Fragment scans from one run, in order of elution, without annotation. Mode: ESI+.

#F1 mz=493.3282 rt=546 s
m/z	intensity (%)
58.069	48
90.111	50
123.124	81
137.073	60
143.094	47
147.139	45
149.099	47
189.117	63
217.169	50
226.965	100
234.110	45
237.165	70
249.132	47
256.283	48
265.127	59
298.266	45
336.309	58
375.242	55
376.368	49
379.247	50
387.148	53
395.943	55
401.308	51
427.333	73
431.301	53
460.416	55
490.438	66
491.395	100

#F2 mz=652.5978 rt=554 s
m/z	intensity (%)
151.040	19
165.177	25
199.103	19
205.174	18
207.193	44
225.188	20
236.158	32
256.146	18
257.173	20
268.172	19
274.160	41
276.290	24
279.100	40
286.341	43
289.192	22
292.179	65
302.194	19
312.175	18
314.718	18
363.286	20
418.293	21
423.331	22
482.290	19
538.371	25
572.450	21
628.102	23
650.484	32
652.596	100

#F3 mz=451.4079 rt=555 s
m/z	intensity (%)
97.096	24
109.104	27
113.071	33
117.081	28
127.153	27
136.124	78
149.106	26
150.100	69
165.169	26
171.079	28
182.131	28
192.121	31
205.221	24
210.127	63
219.227	26
252.141	25
254.181	28
262.163	26
270.338	45
301.162	75
308.193	27
355.197	26
397.378	26
413.293	100
414.289	44
449.295	40
449.329	35
449.351	37

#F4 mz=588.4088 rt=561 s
m/z	intensity (%)
248.150	64
249.203	70
251.148	84
251.186	53
253.114	54
254.127	59
257.160	57
361.263	97
378.253	53
380.768	50
381.229	52
387.305	49
417.367	50
425.355	52
433.401	50
445.379	49
451.413	49
480.427	60
489.450	48
501.380	63
527.488	80
529.467	72
545.437	48
585.442	72
585.499	100
586.485	62
586.530	64
588.413	61

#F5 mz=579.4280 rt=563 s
m/z	intensity (%)
108.063	8
109.108	8
111.091	10
121.069	10
148.121	8
153.134	8
185.099	13
193.093	14
211.105	9
254.304	11
281.192	15
282.211	9
284.318	10
292.294	8
315.262	8
348.221	9
418.421	8
465.279	14
466.272	11
518.455	9
520.622	9
521.400	9
571.508	10
577.412	64
577.493	19
577.511	10
577.911	9
579.428	100

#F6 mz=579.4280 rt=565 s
m/z	intensity (%)
123.123	16
182.094	17
193.107	22
193.210	17
251.150	17
265.120	19
282.201	18
283.195	18
284.314	57
285.322	20
312.019	16
326.371	18
345.222	18
381.421	20
407.271	25
425.334	18
457.359	18
465.288	25
465.354	19
467.290	22
482.565	18
488.301	20
549.376	18
576.442	20
577.285	18
577.410	100
577.475	20
579.432	81

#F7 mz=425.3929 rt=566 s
m/z	intensity (%)
109.104	11
113.008	13
121.117	11
124.068	13
149.968	10
151.941	13
158.077	10
173.147	11
175.117	10
177.146	13
179.080	12
185.139	14
189.068	12
195.143	11
220.940	10
226.085	12
237.132	10
249.195	10
263.099	10
273.278	15
288.941	13
293.227	12
319.329	14
342.222	10
362.304	11
391.232	12
423.312	19
425.392	100

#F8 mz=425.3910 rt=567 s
m/z	intensity (%)
104.078	4
109.110	9
111.122	5
123.088	5
131.054	4
133.111	4
135.123	4
137.143	5
156.019	5
167.158	6
173.024	4
173.103	5
177.992	5
179.079	4
181.099	4
184.023	4
189.104	4
193.168	5
203.167	4
283.252	4
287.154	4
294.151	4
302.135	5
311.162	4
329.919	5
410.209	5
423.264	4
425.392	100

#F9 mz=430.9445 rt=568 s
m/z	intensity (%)
137.076	37
147.122	29
158.976	70
225.134	32
226.971	100
227.040	31
237.196	32
254.197	32
275.180	35
279.209	30
301.125	31
331.294	38
333.264	31
361.221	35
361.258	32
374.271	33
375.377	41
377.307	36
385.380	37
388.195	34
391.307	32
415.401	31
415.442	33
428.411	47
429.289	44
429.328	70
429.364	52
429.404	75

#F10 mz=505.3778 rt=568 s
m/z	intensity (%)
121.093	15
138.073	17
147.115	18
153.062	16
165.172	14
173.103	18
182.950	18
187.159	14
192.991	14
258.307	15
272.187	14
277.160	22
286.925	15
289.180	16
375.238	38
389.356	16
393.248	20
431.302	16
445.392	22
477.171	17
485.427	22
491.663	16
502.469	26
503.307	20
503.342	35
503.403	26
503.439	52
505.378	100

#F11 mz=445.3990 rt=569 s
m/z	intensity (%)
113.105	85
121.108	78
123.088	75
135.130	67
161.067	60
163.157	55
189.106	61
189.142	72
244.956	70
250.198	67
307.228	55
317.064	58
317.177	66
317.220	85
332.215	60
335.710	54
341.199	61
345.219	60
360.234	73
383.328	60
387.238	72
389.339	57
403.268	63
442.540	54
443.280	60
443.353	55
443.390	82
445.401	100

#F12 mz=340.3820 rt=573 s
m/z	intensity (%)
89.088	7
95.000	6
109.102	7
115.104	6
123.094	9
128.113	6
130.131	9
135.012	7
135.046	9
138.145	7
151.162	8
156.149	6
158.205	7
169.052	6
175.160	6
187.114	7
199.162	7
200.216	6
203.150	8
235.216	8
242.250	8
251.058	9
252.284	8
298.331	8
301.288	7
338.308	6
338.365	10
340.382	100

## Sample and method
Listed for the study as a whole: Acropora, Porites
Mass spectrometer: maXis
Method: maXis qTOF positive mode
Setting: Starbuck island
Material: coral or algae tissue disc
Extract: 70% methanol
Transect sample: B
Project: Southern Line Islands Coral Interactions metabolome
